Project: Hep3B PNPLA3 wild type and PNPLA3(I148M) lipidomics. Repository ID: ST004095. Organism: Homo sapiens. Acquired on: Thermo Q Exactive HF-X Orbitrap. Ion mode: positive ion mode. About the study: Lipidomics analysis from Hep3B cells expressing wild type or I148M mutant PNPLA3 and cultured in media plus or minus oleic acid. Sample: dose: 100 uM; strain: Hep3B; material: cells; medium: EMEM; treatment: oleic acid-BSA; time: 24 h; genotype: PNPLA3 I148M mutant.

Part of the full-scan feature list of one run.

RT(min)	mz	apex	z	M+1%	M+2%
20.03	1689.4922	3.8e6	1	117	69
20.03	1663.4753	2.5e6	1	130	-
20.03	1651.4750	2.5e6	-	-	-
20.03	879.7357	2.0e6	-	-	-
20.03	1703.4999	2.0e6	-	-	-
20.03	537.4879	1.8e6	-	-	-
20.03	1501.0823	1.7e6	-	-	-
20.04	962.8161	6.1e6	1	72	50
20.04	683.6082	4.5e6	-	-	-
20.04	614.4832	1.8e6	-	-	-
20.04	1705.5142	1.4e6	-	-	-
20.04	602.5218	1.4e6	-	-	-
20.06	891.7405	3.4e6	1	68	-
20.06	852.7137	2.3e6	-	-	-
20.06	890.7813	2.0e6	-	-	-
20.06	881.7001	1.8e6	-	-	-
20.06	760.5830	1.8e6	-	-	-
20.06	1053.8676	1.1e6	-	-	-
20.07	865.7255	5.9e6	1	55	20
20.07	665.6549	4.1e6	-	-	-
20.07	1794.5551	3.0e6	-	-	-
20.07	587.5033	2.5e6	-	-	-
20.07	723.6016	2.5e6	-	-	-
20.07	1458.0400	2.3e6	-	-	-
20.07	855.7449	1.3e6	-	-	-
20.07	907.7233	1.2e6	-	-	-
20.07	482.4047	1.1e6	-	-	-
20.08	746.6597	2.3e6	-	-	-
20.08	963.9057	2.0e6	-	-	-
20.08	1006.8421	1.8e6	1	101	-
20.08	988.8317	1.7e6	-	-	-
20.08	704.6290	1.5e6	-	-	-
20.10	955.7711	7.5e6	1	82	27
20.10	1768.5384	3.9e6	1	93	37
20.10	679.5654	2.7e6	-	-	-
20.10	1743.5276	2.4e6	-	-	-
20.12	945.7300	7.9e6	1	56	35
20.12	980.8263	7.0e6	1	66	-
20.12	965.8295	3.0e6	1	91	-
20.13	907.7738	7.9e6	1	57	-
20.13	1837.5295	5.3e6	1	60	-
20.13	933.0792	4.1e6	-	-	-
20.13	916.6325	3.7e6	-	-	-
20.13	917.6224	3.1e6	-	-	-
20.13	231.1957	3.0e6	-	-	-
20.13	231.2028	3.0e6	-	-	-
20.13	925.6652	2.8e6	-	-	-
20.13	934.0963	2.6e6	-	-	-
20.13	1810.5098	2.4e6	1	135	-
20.13	924.2929	2.3e6	-	-	-
20.13	231.4468	2.1e6	-	-	-
20.13	231.4531	2.0e6	-	-	-
20.13	1820.5713	1.9e6	-	-	-
20.13	203.5042	1.6e6	-	-	-
20.13	653.5485	1.5e6	-	-	-
20.15	1883.5979	3.4e6	1	181	-
20.15	700.6063	1.5e6	-	-	-
20.16	919.7146	3.5e6	-	-	-
20.16	658.5959	1.7e6	-	-	-
20.16	224.6981	1.7e6	-	-	-
20.16	237.7059	1.5e6	-	-	-
20.17	651.5341	7.7e6	1	40	-
20.17	599.5035	6.3e6	1	50	-
20.17	881.7557	5.5e6	1	67	-
20.17	933.7898	2.9e6	1	67	-
20.17	224.6923	1.6e6	-	-	-
20.19	1703.5072	5.1e6	1	132	-
20.21	904.7957	3.3e6	-	-	-
20.21	212.4394	2.6e6	-	-	-
20.21	874.3138	2.4e6	-	-	-
20.22	867.2666	6.7e6	-	-	-
20.22	882.4021	6.5e6	1	65	-
20.22	856.0490	5.8e6	-	-	-
20.22	841.5841	5.8e6	-	-	-
20.22	1711.4822	4.8e6	-	-	-
20.22	868.2585	4.0e6	-	-	-
20.22	915.8179	2.7e6	-	-	-
20.22	212.1938	2.4e6	-	-	-
20.22	302.7936	2.3e6	-	-	-
20.24	875.6886	7.2e6	-	-	-
20.24	1635.5249	6.5e6	-	-	-
20.24	218.6922	3.7e6	-	-	-
20.24	1685.4597	2.8e6	-	-	-
20.25	1737.4996	4.3e6	-	-	-
20.25	832.7461	3.3e6	-	-	-
20.25	218.9484	2.0e6	-	-	-
20.27	1680.3753	3.2e6	-	-	-
20.27	218.6982	3.1e6	-	-	-
20.27	218.9434	2.7e6	-	-	-
20.28	214.3489	5.0e6	-	-	-
20.28	827.7098	4.8e6	-	-	-
20.28	857.7582	3.6e6	-	-	-
20.28	212.1886	2.7e6	-	-	-
20.30	1807.5684	4.5e6	-	-	-
20.30	908.7621	4.1e6	-	-	-
20.30	831.7404	3.1e6	-	-	-
20.30	1833.5839	3.1e6	1	146	-
20.30	302.7909	2.6e6	-	-	-
20.30	905.8068	2.0e6	-	-	-
20.31	214.3536	6.9e6	-	-	-
